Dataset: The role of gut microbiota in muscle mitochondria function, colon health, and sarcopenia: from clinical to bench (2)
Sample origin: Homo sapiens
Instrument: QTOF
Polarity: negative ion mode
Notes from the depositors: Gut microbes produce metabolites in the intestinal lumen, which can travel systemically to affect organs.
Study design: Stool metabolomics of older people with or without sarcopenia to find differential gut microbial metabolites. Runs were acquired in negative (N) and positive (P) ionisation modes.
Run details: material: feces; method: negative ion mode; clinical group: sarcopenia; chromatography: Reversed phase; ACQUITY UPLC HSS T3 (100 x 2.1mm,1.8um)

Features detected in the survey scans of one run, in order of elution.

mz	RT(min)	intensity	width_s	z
719.342	6.85	1.3e3	3	1
327.053	6.85	1.2e3	3	-
98.002	6.85	9.4e2	3	-
697.360	6.85	8.7e2	3	-
328.069	6.85	7.7e2	3	-
961.438	6.85	7.7e2	4	1
531.298	6.85	7.2e2	5	-
341.120	6.85	5.4e2	2	-
347.077	6.85	5.4e2	3	-
375.089	6.85	5.3e2	4	-
325.096	6.85	4.7e2	3	-
570.168	6.85	4.0e2	6	-
385.974	6.85	3.9e2	3	-
939.456	6.86	1.1e3	4	1
721.354	6.86	7.8e2	4	-
506.309	6.86	6.6e2	3	-
567.193	6.86	6.6e2	6	-
520.908	6.86	3.2e2	19	-
409.038	6.87	4.7e2	4	-
941.471	6.88	1.7e3	6	1
520.326	6.88	1.3e3	3	-
491.207	6.88	1.2e3	8	1
316.134	6.88	3.6e2	5	-
634.888	6.88	2.6e2	5	-
407.279	6.88	1.6e3	4	1
963.453	6.88	1.3e3	6	1
427.261	6.88	5.0e2	4	-
527.266	6.88	3.5e2	22	-
565.282	6.88	3.2e2	6	-
385.167	6.88	3.0e2	3	-
443.255	6.89	4.7e2	2	-
335.186	6.90	7.0e2	3	-
514.291	6.90	3.9e2	6	-
435.133	6.91	1.3e3	4	-
498.128	6.91	5.4e2	2	-
480.271	6.92	4.5e2	2	-
437.131	6.92	4.1e2	4	-
371.164	6.92	3.8e2	2	-
158.939	6.92	2.9e2	3	-
479.300	6.93	6.8e2	4	-
